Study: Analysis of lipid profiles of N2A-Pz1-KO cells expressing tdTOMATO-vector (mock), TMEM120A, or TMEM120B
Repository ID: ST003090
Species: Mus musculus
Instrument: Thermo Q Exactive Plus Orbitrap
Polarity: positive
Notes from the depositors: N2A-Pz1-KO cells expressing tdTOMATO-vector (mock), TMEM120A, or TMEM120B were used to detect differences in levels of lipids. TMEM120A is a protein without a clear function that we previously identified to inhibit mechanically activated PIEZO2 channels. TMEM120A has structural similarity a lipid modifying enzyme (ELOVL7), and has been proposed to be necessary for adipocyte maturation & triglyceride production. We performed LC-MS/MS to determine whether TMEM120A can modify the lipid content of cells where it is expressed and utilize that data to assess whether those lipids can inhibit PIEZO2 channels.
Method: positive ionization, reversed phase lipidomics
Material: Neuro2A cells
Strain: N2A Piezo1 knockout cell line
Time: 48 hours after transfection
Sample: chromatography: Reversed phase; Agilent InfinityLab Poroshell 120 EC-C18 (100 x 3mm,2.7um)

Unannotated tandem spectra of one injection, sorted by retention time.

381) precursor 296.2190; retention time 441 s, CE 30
59.0499, int 20
88.1125, int 27
97.0343, int 26
97.0400, int 28
104.9927, int 23
105.0340, int 25
153.8192, int 12
250.2257, int 12
296.2192, int 999

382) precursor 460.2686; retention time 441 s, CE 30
69.0342, int 25
85.0286, int 20
88.1126, int 26
97.0386, int 31
107.0855, int 30
119.0856, int 999
129.0546, int 24
135.0803, int 254
147.0653, int 25
281.1377, int 52
415.2105, int 120

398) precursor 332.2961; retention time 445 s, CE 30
105.0337, int 66
114.0722, int 26
149.0595, int 999
290.9467, int 21
296.2755, int 38
332.2953, int 160

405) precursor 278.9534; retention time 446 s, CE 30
57.0707, int 261
104.9926, int 140
149.0231, int 999
167.0336, int 21

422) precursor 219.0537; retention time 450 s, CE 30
98.9757, int 999
116.9860, int 671
134.9964, int 333
140.0018, int 27
153.0069, int 25
158.0121, int 26
177.0067, int 142
177.0430, int 65
195.0168, int 32

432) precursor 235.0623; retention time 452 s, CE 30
114.9475, int 20
132.9581, int 999
150.9686, int 925
155.9739, int 38
173.9845, int 23
174.9681, int 48
175.0047, int 74
192.9791, int 118
193.0157, int 60

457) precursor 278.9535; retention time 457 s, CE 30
57.0707, int 253
104.9926, int 118
149.0231, int 999
167.0336, int 22

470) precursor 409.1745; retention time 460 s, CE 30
88.1123, int 9
97.0384, int 9
159.1171, int 15
187.1115, int 155
199.1484, int 40
227.1427, int 13
245.1533, int 23
302.2029, int 18
306.9200, int 17
317.2256, int 367
317.2634, int 15
356.9659, int 8
363.2309, int 306
409.1738, int 999

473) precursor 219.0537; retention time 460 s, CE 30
57.0708, int 22
71.0862, int 27
89.0603, int 26
98.9757, int 999
116.9860, int 693
134.9963, int 328
140.0019, int 24
153.0070, int 25
158.0124, int 25
177.0067, int 125
177.0430, int 68
195.0173, int 28

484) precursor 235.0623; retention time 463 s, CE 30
114.9474, int 21
132.9581, int 999
150.9686, int 959
155.9740, int 40
173.9843, int 22
174.9682, int 47
175.0046, int 80
192.9791, int 115
192.9996, int 25
193.0158, int 66

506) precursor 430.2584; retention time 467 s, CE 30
75.0002, int 85
88.1125, int 432
98.9845, int 999
102.1281, int 23
208.9528, int 182
210.9498, int 80
320.9173, int 57

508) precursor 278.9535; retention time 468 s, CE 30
57.0707, int 256
104.9926, int 99
149.0231, int 999
167.0337, int 20

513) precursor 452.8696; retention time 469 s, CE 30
57.0071, int 182
88.1126, int 217
97.0380, int 636
98.9844, int 434
102.1279, int 274
104.9927, int 588
209.9599, int 240
228.1197, int 228
433.1253, int 217
452.8701, int 999

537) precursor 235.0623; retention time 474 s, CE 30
114.9474, int 21
132.9581, int 999
150.9686, int 939
155.9738, int 39
173.9845, int 21
174.9682, int 50
175.0046, int 65
192.9789, int 115
192.9995, int 24
193.0155, int 54

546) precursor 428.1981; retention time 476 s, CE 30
75.0002, int 71
88.1125, int 28
98.9845, int 999
102.1280, int 598
208.9528, int 290
318.9216, int 94

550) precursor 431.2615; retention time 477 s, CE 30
75.0002, int 81
88.1125, int 113
89.1158, int 33
98.9845, int 999
208.9527, int 202
210.9497, int 102
318.9217, int 30
320.9185, int 57

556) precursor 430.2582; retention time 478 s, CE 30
75.0002, int 73
88.1125, int 999
98.9845, int 985
208.9528, int 197
210.9498, int 95
318.9219, int 28
320.9185, int 54

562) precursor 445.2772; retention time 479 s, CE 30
60.0816, int 40
75.0005, int 40
75.9160, int 21
88.1126, int 22
97.0374, int 48
98.9845, int 493
102.1280, int 999
103.1313, int 306
208.9530, int 264
318.9207, int 135
428.8900, int 79

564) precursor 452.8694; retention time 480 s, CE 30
67.0388, int 70
88.1124, int 102
97.0366, int 246
98.9846, int 315
104.9928, int 242
108.9743, int 63
415.7957, int 79
452.8694, int 999

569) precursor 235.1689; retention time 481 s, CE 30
57.0707, int 51
90.9481, int 22
132.9582, int 999
150.9686, int 978
155.9738, int 39
173.9845, int 24
174.9682, int 46
175.0047, int 76
179.1065, int 74
192.9792, int 110
192.9997, int 28
193.0157, int 55
235.1688, int 419

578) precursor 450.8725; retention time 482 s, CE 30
71.9667, int 131
80.1006, int 107
97.0363, int 139
98.9846, int 999
102.1278, int 210
105.0891, int 117
160.1067, int 117
193.7979, int 104
195.9099, int 125
210.9500, int 282
431.7079, int 130
450.8707, int 875

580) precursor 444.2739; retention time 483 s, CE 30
60.0816, int 34
102.1281, int 999

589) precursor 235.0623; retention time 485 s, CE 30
57.0707, int 84
132.9581, int 999
150.9686, int 966
155.9740, int 41
173.9844, int 20
174.9683, int 41
175.0045, int 76
179.1063, int 134
192.9790, int 109
192.9996, int 27
193.0157, int 66

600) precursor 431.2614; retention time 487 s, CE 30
75.0002, int 83
88.1126, int 326
89.1158, int 72
98.9845, int 999
208.9529, int 191
210.9499, int 96
318.9214, int 27
320.9185, int 47

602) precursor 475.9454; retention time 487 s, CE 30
91.9427, int 749
97.0379, int 999
103.8907, int 707
104.8607, int 852
260.1535, int 883
408.9301, int 978
426.1831, int 890
462.2235, int 856

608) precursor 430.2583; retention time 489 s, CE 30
75.0002, int 30
88.1125, int 999
98.9845, int 382
208.9527, int 80
210.9496, int 35
320.9188, int 26

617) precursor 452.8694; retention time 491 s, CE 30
88.1124, int 151
97.0333, int 199
97.0390, int 300
98.9845, int 278
102.1282, int 234
185.1210, int 117
251.9512, int 135
266.2304, int 150
321.9965, int 129
452.8700, int 999

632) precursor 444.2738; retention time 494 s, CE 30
60.0816, int 39
71.4456, int 45
102.1280, int 999

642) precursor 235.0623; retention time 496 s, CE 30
57.0706, int 126
90.9481, int 20
114.9472, int 21
132.9581, int 999
150.9686, int 958
155.9739, int 35
173.9843, int 25
174.9682, int 42
175.0045, int 76
179.1063, int 195
192.9789, int 115
192.9996, int 30
193.0156, int 64

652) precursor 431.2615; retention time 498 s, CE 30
71.9785, int 26
75.0003, int 81
88.1125, int 548
89.1157, int 126
98.9845, int 999
208.9527, int 202
210.9496, int 100
318.9229, int 26
320.9185, int 59
